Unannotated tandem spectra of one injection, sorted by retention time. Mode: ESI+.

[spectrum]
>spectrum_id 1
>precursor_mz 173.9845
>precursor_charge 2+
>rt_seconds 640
Ion m/z	Abundance
191.9953	96
173.9848	358
155.9742	289
150.9688	662
149.9848	571
132.9582	485
131.9742	999
129.9950	198
111.9844	264
70.9579	104

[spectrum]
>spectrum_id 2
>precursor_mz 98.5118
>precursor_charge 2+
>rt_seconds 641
Ion m/z	Abundance
131.9742	220
116.9858	72
113.9637	461
96.0093	182
90.9477	89
87.0040	999
81.0446	137
72.9372	44
57.0450	217
56.9651	210

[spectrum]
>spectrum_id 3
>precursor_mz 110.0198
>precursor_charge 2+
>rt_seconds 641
Ion m/z	Abundance
131.9742	124
113.9636	224
96.0093	138
87.0040	999
77.9987	126

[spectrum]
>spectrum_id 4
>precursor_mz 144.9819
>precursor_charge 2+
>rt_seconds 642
Ion m/z	Abundance
121.9661	999
62.9292	149

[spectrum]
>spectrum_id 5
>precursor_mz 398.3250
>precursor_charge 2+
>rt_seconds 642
Ion m/z	Abundance
398.3258	56
85.0284	999
60.0810	112

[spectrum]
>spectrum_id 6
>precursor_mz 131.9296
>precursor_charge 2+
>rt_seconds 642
Ion m/z	Abundance
149.9404	224
131.9298	112
126.9244	56
121.9661	252
108.9138	187
90.9032	999
90.0550	50
86.0964	45
62.9292	265

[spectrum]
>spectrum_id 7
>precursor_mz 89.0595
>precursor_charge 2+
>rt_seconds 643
Ion m/z	Abundance
108.9582	222
99.9481	75
96.0092	187
90.9476	337
89.0596	242
87.0040	999
84.5013	92
75.4960	147
74.9976	123
72.9371	302

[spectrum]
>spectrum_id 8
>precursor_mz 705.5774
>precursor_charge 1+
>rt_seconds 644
Ion m/z	Abundance
186.0774	54
185.0766	133
184.0732	999
124.9997	52
86.0963	118

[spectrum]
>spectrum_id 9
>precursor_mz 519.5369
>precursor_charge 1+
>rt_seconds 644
Ion m/z	Abundance
242.2838	999

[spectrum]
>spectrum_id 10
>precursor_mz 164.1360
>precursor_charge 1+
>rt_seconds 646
Ion m/z	Abundance
131.9742	422
113.9636	999
90.9476	138
72.9371	215

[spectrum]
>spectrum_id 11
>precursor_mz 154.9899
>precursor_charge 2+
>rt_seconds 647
Ion m/z	Abundance
149.9719	352
131.9742	548
131.9613	234
113.9636	999
108.9582	64
90.9476	380
73.0760	79
72.9371	488

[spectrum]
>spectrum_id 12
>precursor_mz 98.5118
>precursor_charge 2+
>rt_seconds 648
Ion m/z	Abundance
131.9742	209
113.9637	480
96.0093	155
90.9477	74
87.0040	999
81.0446	112
77.9987	151
72.9371	104
57.0450	107
56.9651	121

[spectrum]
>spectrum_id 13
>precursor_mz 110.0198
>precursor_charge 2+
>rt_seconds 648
Ion m/z	Abundance
131.9742	120
113.9636	238
96.0092	171
87.0040	999
77.9987	84

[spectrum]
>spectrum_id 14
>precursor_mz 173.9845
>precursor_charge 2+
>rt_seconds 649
Ion m/z	Abundance
173.9847	340
155.9741	334
150.9688	627
149.9847	579
149.9402	117
132.9582	459
131.9742	999
129.9949	209
111.9843	261
70.9578	115

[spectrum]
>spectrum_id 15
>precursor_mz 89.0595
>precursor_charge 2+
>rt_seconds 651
Ion m/z	Abundance
108.9582	235
99.9479	76
96.0092	193
90.9476	294
89.0596	210
87.0040	999
75.4960	131
74.9976	121
72.9371	344
55.9346	65

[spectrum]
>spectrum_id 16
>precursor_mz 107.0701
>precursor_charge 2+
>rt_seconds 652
Ion m/z	Abundance
89.0597	999
63.0442	47

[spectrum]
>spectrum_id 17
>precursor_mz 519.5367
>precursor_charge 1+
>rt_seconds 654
Ion m/z	Abundance
242.2837	999

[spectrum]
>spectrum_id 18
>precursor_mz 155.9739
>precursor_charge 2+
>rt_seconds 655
Ion m/z	Abundance
173.9847	60
155.9741	91
150.9688	840
132.9582	999
129.9950	77
111.9843	390
90.9476	55
88.9683	90
72.9371	92
70.9579	319

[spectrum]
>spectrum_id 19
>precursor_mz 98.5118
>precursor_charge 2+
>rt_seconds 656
Ion m/z	Abundance
131.9742	171
113.9637	461
108.9583	50
96.0092	193
90.9477	66
87.0040	999
77.9987	120
72.9371	62
57.0450	88
56.9650	96

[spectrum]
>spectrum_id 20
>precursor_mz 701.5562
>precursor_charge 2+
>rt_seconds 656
Ion m/z	Abundance
184.0732	999
124.9997	49
86.0963	117

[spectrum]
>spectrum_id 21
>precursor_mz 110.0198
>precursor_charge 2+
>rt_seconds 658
Ion m/z	Abundance
131.9742	123
113.9637	244
96.0093	127
87.0040	999
77.9987	126

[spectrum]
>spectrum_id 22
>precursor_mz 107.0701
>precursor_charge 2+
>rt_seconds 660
Ion m/z	Abundance
89.0597	999
63.0442	62

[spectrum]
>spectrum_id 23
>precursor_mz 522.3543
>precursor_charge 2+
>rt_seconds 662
Ion m/z	Abundance
184.0732	999
124.9997	64
104.1068	685
86.0963	184
60.0810	58

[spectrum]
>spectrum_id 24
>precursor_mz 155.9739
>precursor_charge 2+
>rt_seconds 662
Ion m/z	Abundance
173.9847	70
155.9741	101
150.9688	976
132.9582	999
129.9950	101
111.9843	395
90.9477	50
88.9684	96
72.9371	100
70.9579	330

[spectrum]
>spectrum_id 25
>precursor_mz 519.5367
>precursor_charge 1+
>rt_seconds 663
Ion m/z	Abundance
242.2839	999

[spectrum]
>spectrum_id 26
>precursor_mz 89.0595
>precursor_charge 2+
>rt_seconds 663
Ion m/z	Abundance
108.9583	249
99.9480	82
96.0093	211
90.9477	347
89.0597	274
87.0040	999
77.9987	83
75.4960	143
74.9976	95
72.9371	278

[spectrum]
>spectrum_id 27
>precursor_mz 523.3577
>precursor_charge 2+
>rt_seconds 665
Ion m/z	Abundance
185.0766	238
184.0732	999
124.9998	84
105.1103	160
104.1069	710
87.0997	46
86.0963	197
60.0810	64

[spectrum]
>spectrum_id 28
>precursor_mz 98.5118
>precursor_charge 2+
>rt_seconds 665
Ion m/z	Abundance
131.9743	181
113.9637	577
96.0093	121
90.9477	87
87.0040	999
81.0447	92
77.9987	98
72.9371	106
57.0450	130
56.0498	80

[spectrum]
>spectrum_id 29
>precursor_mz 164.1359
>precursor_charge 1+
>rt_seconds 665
Ion m/z	Abundance
131.9742	422
113.9637	999
99.9481	47
90.9476	160
90.0631	40
72.9371	225
58.0735	46

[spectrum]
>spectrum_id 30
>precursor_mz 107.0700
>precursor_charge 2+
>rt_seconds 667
Ion m/z	Abundance
89.0596	999
79.0542	41
63.0442	54

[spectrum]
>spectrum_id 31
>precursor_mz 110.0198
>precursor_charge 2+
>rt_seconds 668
Ion m/z	Abundance
131.9742	105
113.9636	240
96.0092	128
87.0040	999
77.9987	141

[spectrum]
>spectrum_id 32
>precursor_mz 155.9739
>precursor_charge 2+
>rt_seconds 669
Ion m/z	Abundance
173.9848	68
155.9742	108
150.9688	917
132.9582	999
129.9950	87
111.9844	402
90.9477	45
88.9684	77
72.9371	97
70.9579	340

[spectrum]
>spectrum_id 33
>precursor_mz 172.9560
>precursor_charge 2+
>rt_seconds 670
Ion m/z	Abundance
167.9508	60
149.9403	999
131.9297	509
108.9137	84
90.9032	391

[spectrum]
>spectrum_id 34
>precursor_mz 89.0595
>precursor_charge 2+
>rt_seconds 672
Ion m/z	Abundance
108.9583	220
96.0093	121
90.9477	324
89.0597	225
87.0040	999
84.5013	77
77.9988	90
75.4960	97
74.9976	107
72.9371	290

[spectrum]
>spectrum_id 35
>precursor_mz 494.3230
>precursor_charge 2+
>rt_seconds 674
Ion m/z	Abundance
184.0733	999
124.9998	73
104.1069	768
86.0964	206
60.0810	59

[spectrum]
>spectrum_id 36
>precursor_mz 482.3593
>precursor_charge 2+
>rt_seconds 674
Ion m/z	Abundance
341.3043	165
184.0733	359
124.9998	89
104.1069	999
86.0964	165
71.0855	44
60.0810	52
57.0701	44

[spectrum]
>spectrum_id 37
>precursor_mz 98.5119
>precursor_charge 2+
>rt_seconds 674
Ion m/z	Abundance
131.9743	215
113.9637	547
96.0094	115
87.0040	999
81.0448	114
77.9987	83
72.9372	87
57.0449	159
56.9651	165
56.0498	218

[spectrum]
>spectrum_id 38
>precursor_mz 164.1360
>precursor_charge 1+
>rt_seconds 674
Ion m/z	Abundance
131.9742	412
113.9637	999
99.9480	55
90.9477	132
90.0631	51
89.0596	57
72.9371	233
58.0735	51
57.0702	48

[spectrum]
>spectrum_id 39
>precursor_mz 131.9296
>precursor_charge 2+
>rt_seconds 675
Ion m/z	Abundance
149.9403	256
131.9297	113
126.9244	54
121.9661	68
108.9138	189
90.9032	999
86.0964	481
62.9292	75

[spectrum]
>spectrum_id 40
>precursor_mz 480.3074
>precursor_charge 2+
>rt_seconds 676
Ion m/z	Abundance
339.2885	333
240.0991	119
184.0732	465
181.0259	185
124.9998	244
104.1069	999
86.0963	438
83.0854	65
62.0602	84
60.0810	82

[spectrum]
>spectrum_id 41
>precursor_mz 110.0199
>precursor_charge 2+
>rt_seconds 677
Ion m/z	Abundance
131.9742	117
113.9636	234
96.0092	188
87.0040	999
77.9987	91

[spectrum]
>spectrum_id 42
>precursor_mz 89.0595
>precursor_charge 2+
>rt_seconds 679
Ion m/z	Abundance
108.9583	224
99.9480	86
96.0092	164
90.9476	351
89.0597	241
87.0040	999
77.9987	149
75.4960	180
74.9976	123
72.9371	319

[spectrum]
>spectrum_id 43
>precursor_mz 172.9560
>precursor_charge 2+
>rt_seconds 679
Ion m/z	Abundance
167.9509	64
149.9403	999
131.9297	505
108.9137	88
90.9032	391

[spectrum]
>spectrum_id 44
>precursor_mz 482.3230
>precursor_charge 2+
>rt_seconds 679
Ion m/z	Abundance
341.3042	42
184.0732	341
124.9998	82
104.1069	999
86.0963	159
60.0810	54

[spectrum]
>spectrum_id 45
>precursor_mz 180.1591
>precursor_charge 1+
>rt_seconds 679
Ion m/z	Abundance
174.9724	65
156.9697	377
138.9588	72
138.8982	55
133.9532	66
120.9655	53
117.9762	51
115.9427	52
105.0334	999
72.8745	51

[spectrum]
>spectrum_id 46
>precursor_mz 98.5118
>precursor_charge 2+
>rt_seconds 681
Ion m/z	Abundance
131.9742	145
113.9637	565
108.9583	42
96.0092	210
87.0040	999
77.9986	99
72.9371	92
57.0450	90
56.9650	77
56.0498	150

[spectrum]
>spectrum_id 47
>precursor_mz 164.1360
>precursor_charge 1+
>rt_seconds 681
Ion m/z	Abundance
131.9742	412
113.9637	999
99.9480	56
90.9476	162
72.9371	234
58.0735	51

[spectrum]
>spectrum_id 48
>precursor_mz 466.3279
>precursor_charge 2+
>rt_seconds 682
Ion m/z	Abundance
312.3264	229
294.3154	999
184.0734	119
155.0104	62
104.1070	155
86.0964	68
84.0807	66

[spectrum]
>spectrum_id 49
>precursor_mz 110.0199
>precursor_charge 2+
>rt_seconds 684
Ion m/z	Abundance
131.9742	121
113.9636	221
96.0092	169
87.0040	999
77.9987	83

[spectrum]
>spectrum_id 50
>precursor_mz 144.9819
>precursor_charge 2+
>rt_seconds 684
Ion m/z	Abundance
121.9661	999
103.9554	42
62.9292	148

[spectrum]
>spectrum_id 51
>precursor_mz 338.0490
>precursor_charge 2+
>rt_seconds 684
Ion m/z	Abundance
242.2840	263
241.7165	183
183.0845	999
182.0814	771
160.0426	832
155.0898	483
154.0865	228
111.0917	229
96.9952	465
71.0370	294

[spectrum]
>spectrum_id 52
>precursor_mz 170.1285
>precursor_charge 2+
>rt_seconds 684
Ion m/z	Abundance
152.0706	999
134.0600	172
111.0916	373
70.0652	53

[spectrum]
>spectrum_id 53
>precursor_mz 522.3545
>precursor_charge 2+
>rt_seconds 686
Ion m/z	Abundance
184.0731	999
124.9997	63
104.1068	705
86.0963	191
60.0810	52

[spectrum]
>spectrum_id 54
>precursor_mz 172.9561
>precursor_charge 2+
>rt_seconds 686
Ion m/z	Abundance
167.9508	66
149.9403	999
131.9297	514
108.9137	91
90.9032	394

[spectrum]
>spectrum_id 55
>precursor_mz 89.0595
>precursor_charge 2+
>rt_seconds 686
Ion m/z	Abundance
108.9582	260
96.0092	266
90.9476	379
89.0597	343
87.0040	999
84.0028	116
77.9986	98
75.4960	186
74.9976	115
72.9371	385

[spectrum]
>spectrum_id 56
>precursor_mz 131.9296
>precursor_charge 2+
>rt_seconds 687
Ion m/z	Abundance
149.9403	216
131.9298	116
126.9243	48
121.9661	106
108.9138	216
90.9032	999
86.0964	77
62.9292	105

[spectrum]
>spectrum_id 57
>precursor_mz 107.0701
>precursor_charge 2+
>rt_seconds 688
Ion m/z	Abundance
89.0597	999

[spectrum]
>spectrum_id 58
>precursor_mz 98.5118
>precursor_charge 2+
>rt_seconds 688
Ion m/z	Abundance
131.9742	279
113.9637	549
96.0092	168
90.9478	92
87.0040	999
81.0447	143
77.9987	145
72.9371	98
57.0450	128
56.9651	152

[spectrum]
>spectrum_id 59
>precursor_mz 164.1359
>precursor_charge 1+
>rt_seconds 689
Ion m/z	Abundance
131.9742	424
113.9637	999
99.9480	59
90.9476	152
90.0630	57
89.0596	57
72.9371	172
58.0735	61
57.0701	46

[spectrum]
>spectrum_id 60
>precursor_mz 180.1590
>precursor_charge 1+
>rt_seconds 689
Ion m/z	Abundance
156.9695	999
138.9593	157
135.1029	142
133.9537	284
105.0336	200
89.0596	136
77.0994	125
71.0136	128
65.0492	123
55.0748	131

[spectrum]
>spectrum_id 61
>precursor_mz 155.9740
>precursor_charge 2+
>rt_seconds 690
Ion m/z	Abundance
173.9847	69
155.9741	96
150.9688	999
132.9582	968
129.9950	101
111.9843	417
90.9476	56
88.9683	99
72.9371	84
70.9579	324

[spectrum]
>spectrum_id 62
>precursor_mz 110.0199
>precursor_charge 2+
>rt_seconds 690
Ion m/z	Abundance
131.9742	116
113.9636	215
96.0092	121
87.0040	999
77.9987	122

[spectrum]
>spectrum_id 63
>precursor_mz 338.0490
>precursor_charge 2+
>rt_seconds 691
Ion m/z	Abundance
278.9454	321
256.2631	766
183.0849	992
182.0812	790
169.1336	635
160.0428	318
155.0895	351
111.0917	999
96.9952	358
71.0371	296

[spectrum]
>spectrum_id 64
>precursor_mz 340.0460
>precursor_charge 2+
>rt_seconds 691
Ion m/z	Abundance
223.6656	999
123.1167	279
97.1011	281
95.0855	290
83.0854	703
81.0698	338
69.0699	875
58.0654	580
57.0701	838
57.0337	324

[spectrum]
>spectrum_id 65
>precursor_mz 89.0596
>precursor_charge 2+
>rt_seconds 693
Ion m/z	Abundance
108.9583	234
96.0093	212
90.9477	283
89.0597	304
87.0040	999
84.5013	76
77.9986	89
75.4960	102
74.9976	126
72.9371	266

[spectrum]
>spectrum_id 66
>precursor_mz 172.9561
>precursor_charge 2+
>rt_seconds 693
Ion m/z	Abundance
167.9508	63
149.9403	999
131.9297	510
108.9137	84
90.9032	379

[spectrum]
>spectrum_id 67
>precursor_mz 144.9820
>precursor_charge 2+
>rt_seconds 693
Ion m/z	Abundance
121.9661	999
103.9555	42
62.9292	144

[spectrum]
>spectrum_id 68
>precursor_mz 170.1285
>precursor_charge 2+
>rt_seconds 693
Ion m/z	Abundance
170.1287	74
152.0705	999
134.0599	167
111.0916	635
70.0652	91
68.0495	47

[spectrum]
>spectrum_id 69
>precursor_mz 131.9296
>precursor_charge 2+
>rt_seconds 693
Ion m/z	Abundance
149.9404	230
131.9298	97
126.9244	62
121.9661	70
108.9138	197
90.9032	999
62.9292	62

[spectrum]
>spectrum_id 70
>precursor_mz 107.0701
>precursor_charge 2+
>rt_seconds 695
Ion m/z	Abundance
107.0702	57
89.0596	999
63.0442	118

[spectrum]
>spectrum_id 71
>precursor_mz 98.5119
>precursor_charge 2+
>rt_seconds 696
Ion m/z	Abundance
113.9637	527
96.0092	106
90.9476	102
87.0040	999
81.0447	150
77.9987	137
72.9371	67
57.0450	160
56.9651	211
56.0498	151

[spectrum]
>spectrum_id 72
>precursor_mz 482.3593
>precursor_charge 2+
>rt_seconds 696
Ion m/z	Abundance
341.3043	172
184.0732	394
124.9998	84
104.1069	999
86.0963	165
71.0855	42
60.0810	61
57.0701	44

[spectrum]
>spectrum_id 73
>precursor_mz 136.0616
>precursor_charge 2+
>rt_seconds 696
Ion m/z	Abundance
153.9369	7
136.0618	999
119.0352	12
94.9008	6
94.8989	8
91.0542	13

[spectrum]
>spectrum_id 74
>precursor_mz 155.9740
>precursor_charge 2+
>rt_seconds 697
Ion m/z	Abundance
173.9848	73
155.9742	94
150.9688	999
132.9582	916
129.9950	97
111.9844	375
90.9477	59
88.9684	102
72.9371	73
70.9579	319

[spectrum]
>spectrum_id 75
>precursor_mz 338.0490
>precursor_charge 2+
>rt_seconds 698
Ion m/z	Abundance
183.0846	999
182.0810	699
169.1336	455
160.0426	230
155.0896	441
154.0863	192
111.0916	742
96.9951	434
71.0371	220
58.0654	400

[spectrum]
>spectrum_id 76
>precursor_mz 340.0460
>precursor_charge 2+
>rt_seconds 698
Ion m/z	Abundance
223.6653	999
140.1433	577
109.1011	536
97.1011	511
83.0855	937
81.0697	585
69.0699	871
57.0702	955
57.0337	573
55.0544	608

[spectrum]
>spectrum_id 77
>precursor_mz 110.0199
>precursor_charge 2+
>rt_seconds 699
Ion m/z	Abundance
131.9742	129
113.9636	218
96.0092	189
87.0040	999
77.9986	88

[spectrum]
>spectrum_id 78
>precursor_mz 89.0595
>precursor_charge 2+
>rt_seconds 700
Ion m/z	Abundance
108.9582	225
99.9481	74
96.0093	138
90.9477	335
89.0597	335
87.0040	999
77.9987	117
75.4960	153
74.9976	152
72.9371	256

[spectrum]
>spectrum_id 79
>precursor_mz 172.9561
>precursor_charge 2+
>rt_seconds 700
Ion m/z	Abundance
167.9509	63
149.9403	999
131.9297	525
108.9137	94
90.9032	396

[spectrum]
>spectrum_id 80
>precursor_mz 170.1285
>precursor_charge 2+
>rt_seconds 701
Ion m/z	Abundance
170.1287	95
152.0705	999
134.0599	178
111.0916	891
70.0651	131
68.0495	64
59.0606	56

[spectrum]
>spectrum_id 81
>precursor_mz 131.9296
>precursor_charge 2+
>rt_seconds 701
Ion m/z	Abundance
149.9403	230
131.9297	115
126.9243	54
121.9661	48
108.9137	180
90.9031	999
62.9292	52

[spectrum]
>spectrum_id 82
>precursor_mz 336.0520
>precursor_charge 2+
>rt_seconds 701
Ion m/z	Abundance
314.9683	529
228.5066	588
153.1145	739
152.4087	509
135.2784	491
91.0541	739
87.4783	508
81.0696	600
71.0370	864
58.0653	999

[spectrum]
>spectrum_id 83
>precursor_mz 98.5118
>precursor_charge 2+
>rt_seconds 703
Ion m/z	Abundance
131.9741	215
113.9636	515
96.0092	135
90.9476	111
87.0040	999
81.0447	90
77.9988	142
57.0450	162
56.9650	183
56.0497	76

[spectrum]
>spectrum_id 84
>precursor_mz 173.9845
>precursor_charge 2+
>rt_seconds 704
Ion m/z	Abundance
173.9847	422
155.9742	344
150.9688	717
150.9400	195
149.9848	556
149.9404	223
132.9582	546
131.9742	999
129.9950	244
111.9844	282

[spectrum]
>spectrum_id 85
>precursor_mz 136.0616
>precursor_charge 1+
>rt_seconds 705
Ion m/z	Abundance
136.0617	999
119.0352	12

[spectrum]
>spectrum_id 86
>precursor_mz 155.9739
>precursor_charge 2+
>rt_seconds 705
Ion m/z	Abundance
173.9848	57
155.9742	97
150.9688	999
132.9582	945
129.9950	97
111.9843	394
90.9476	62
88.9683	110
72.9371	79
70.9579	323

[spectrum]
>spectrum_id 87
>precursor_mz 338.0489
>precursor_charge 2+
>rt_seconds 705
Ion m/z	Abundance
187.1443	246
183.0845	394
182.0814	317
169.1335	489
154.0863	231
138.1279	377
123.1167	424
111.0916	999
96.9952	227
58.0654	942

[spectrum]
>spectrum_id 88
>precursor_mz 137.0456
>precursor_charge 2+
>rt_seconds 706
Ion m/z	Abundance
137.0458	999
119.0352	12
110.0348	13
94.0399	9

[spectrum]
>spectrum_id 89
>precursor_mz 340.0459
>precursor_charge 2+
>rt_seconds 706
Ion m/z	Abundance
258.2467	687
124.5580	686
111.0918	787
93.3220	888
73.9134	751
73.0341	718
71.0855	829
71.0371	929
57.0701	978
55.0545	999

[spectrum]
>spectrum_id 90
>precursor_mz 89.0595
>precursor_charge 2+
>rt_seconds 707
Ion m/z	Abundance
108.9582	234
99.9480	75
96.0093	147
90.9476	353
89.0596	297
87.0040	999
77.9987	117
75.4960	123
74.9976	114
72.9371	366

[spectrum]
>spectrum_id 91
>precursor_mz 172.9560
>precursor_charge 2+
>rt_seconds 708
Ion m/z	Abundance
167.9508	70
149.9403	999
131.9297	510
108.9137	83
90.9032	394

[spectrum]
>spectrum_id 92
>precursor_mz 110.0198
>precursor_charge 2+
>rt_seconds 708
Ion m/z	Abundance
131.9742	125
113.9637	219
96.0093	156
87.0040	999
77.9987	123

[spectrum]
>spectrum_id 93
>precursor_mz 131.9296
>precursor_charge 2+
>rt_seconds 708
Ion m/z	Abundance
149.9403	210
131.9298	112
126.9244	57
121.9662	46
108.9138	181
90.9032	999
62.9292	55

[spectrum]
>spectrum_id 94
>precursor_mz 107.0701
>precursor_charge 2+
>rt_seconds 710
Ion m/z	Abundance
89.0596	999
63.0442	118

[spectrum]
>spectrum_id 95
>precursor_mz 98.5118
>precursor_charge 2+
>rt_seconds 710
Ion m/z	Abundance
131.9742	271
113.9636	472
96.0093	181
90.9475	79
87.0040	999
81.0447	67
77.9986	74
72.9371	62
57.0450	115
56.9651	95

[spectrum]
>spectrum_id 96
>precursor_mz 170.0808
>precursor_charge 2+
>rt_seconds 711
Ion m/z	Abundance
170.0811	144
152.0706	801
134.0600	146
111.0916	999
70.0652	143
68.0495	75
59.0606	65

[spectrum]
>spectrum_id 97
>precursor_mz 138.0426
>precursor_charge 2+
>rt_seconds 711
Ion m/z	Abundance
138.0430	999
120.0385	44
111.0382	38
95.0433	28
82.0650	25

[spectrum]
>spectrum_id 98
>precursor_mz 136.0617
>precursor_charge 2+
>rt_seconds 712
Ion m/z	Abundance
136.0617	999
119.0351	13

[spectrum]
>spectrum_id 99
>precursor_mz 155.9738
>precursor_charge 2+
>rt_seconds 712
Ion m/z	Abundance
173.9847	66
155.9741	101
150.9688	999
132.9582	962
129.9950	87
111.9843	385
90.9476	54
88.9683	104
72.9371	83
70.9579	337

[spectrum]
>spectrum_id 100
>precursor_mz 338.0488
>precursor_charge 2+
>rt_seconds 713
Ion m/z	Abundance
183.1491	206
169.1335	60
138.1277	401
123.1167	134
114.0913	87
112.0756	254
99.0916	50
82.0650	91
81.0698	109
58.0654	999

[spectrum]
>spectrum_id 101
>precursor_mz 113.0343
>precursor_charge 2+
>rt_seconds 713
Ion m/z	Abundance
113.0344	999
96.0079	160
95.0239	24
70.0288	277

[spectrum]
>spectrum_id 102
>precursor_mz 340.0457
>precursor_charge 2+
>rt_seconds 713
Ion m/z	Abundance
97.1011	227
95.0855	222
83.0855	503
81.0699	167
73.0340	199
71.0371	194
69.0700	267
58.0654	999
57.0702	229
55.0545	209

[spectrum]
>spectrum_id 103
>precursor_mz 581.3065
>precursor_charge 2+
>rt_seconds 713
Ion m/z	Abundance
339.2887	163
155.0103	999
121.1011	117
109.1012	102
98.9841	347
97.1012	128
95.0855	171
83.0855	145
81.0698	156
69.0699	143

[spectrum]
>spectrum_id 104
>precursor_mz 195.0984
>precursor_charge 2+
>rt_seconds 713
Ion m/z	Abundance
171.9894	683
153.9788	894
148.9734	999
135.1166	43
130.9630	646
127.9997	199
109.9891	699
89.0597	206
68.9626	65
59.0606	170

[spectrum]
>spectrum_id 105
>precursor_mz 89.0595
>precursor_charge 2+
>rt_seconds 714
Ion m/z	Abundance
108.9582	191
96.0093	242
90.9477	339
89.0596	297
87.0040	999
77.9986	107
75.4961	116
74.9976	85
72.9371	219
72.0807	136

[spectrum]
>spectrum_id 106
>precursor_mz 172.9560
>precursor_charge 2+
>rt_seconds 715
Ion m/z	Abundance
167.9508	55
149.9403	999
131.9297	532
108.9137	94
90.9032	390

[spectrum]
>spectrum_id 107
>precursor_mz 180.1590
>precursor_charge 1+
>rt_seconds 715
Ion m/z	Abundance
156.9696	999
152.0780	192
138.9588	213
138.0493	189
134.9105	177
134.0682	782
105.0369	160
90.9476	307
90.0174	161
89.0595	205

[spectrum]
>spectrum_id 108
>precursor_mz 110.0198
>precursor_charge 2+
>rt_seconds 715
Ion m/z	Abundance
131.9742	115
113.9636	234
96.0092	162
87.0040	999
77.9987	114

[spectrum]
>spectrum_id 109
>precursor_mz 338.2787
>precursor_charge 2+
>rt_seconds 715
Ion m/z	Abundance
183.1492	203
169.1335	59
138.1277	478
126.0913	58
123.1168	127
114.0913	98
112.0756	265
82.0651	102
81.0699	133
58.0654	999

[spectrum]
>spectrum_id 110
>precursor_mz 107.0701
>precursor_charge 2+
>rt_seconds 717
Ion m/z	Abundance
89.0596	999
63.0442	75

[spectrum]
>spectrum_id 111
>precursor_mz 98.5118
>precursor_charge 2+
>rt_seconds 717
Ion m/z	Abundance
131.9743	232
113.9636	468
96.0093	151
90.9477	88
87.0040	999
81.0447	90
77.9987	135
72.9371	102
57.0450	136
56.9651	109

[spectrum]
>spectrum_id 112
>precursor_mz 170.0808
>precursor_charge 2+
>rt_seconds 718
Ion m/z	Abundance
170.0811	104
152.0706	557
134.0600	105
111.0916	999
70.0652	141
68.0495	73
59.0606	59

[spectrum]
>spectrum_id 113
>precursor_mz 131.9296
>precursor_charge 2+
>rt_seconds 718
Ion m/z	Abundance
149.9404	202
131.9298	118
126.9243	43
121.9661	57
108.9137	160
90.9032	999
62.9292	52

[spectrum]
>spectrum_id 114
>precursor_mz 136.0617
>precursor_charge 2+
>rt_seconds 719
Ion m/z	Abundance
136.0618	999
119.0352	12

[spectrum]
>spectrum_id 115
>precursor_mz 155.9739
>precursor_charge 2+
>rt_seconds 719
Ion m/z	Abundance
173.9848	71
155.9741	80
150.9688	999
132.9582	837
129.9950	106
111.9844	365
90.9476	58
88.9684	105
72.9371	84
70.9579	317

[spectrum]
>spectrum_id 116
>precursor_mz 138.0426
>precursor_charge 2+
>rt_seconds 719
Ion m/z	Abundance
138.0430	999
120.0386	51
111.0382	44
95.0433	34

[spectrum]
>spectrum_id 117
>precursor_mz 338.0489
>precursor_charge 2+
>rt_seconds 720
Ion m/z	Abundance
183.1491	237
183.0849	118
138.1278	385
132.1018	149
123.1168	110
114.0914	136
112.0755	214
111.0916	147
81.0698	100
58.0654	999

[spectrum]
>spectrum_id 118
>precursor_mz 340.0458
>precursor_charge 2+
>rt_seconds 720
Ion m/z	Abundance
348.4627	624
334.6939	632
334.0938	689
270.0919	637
265.5652	705
253.9070	733
118.0861	901
111.0919	587
71.0371	989
58.0654	999

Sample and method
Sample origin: Mus musculus
MS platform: Thermo Exactive Plus Orbitrap
This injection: material: bone marrow-derived macrophages; treatment: cystine starvation plus LPS; time: 9 h; genotype: wild type; method: HILIC, positive mode; chromatography: HILIC; XBridge BEH Amide (150 x 2.1mm, 2.5um)
Project: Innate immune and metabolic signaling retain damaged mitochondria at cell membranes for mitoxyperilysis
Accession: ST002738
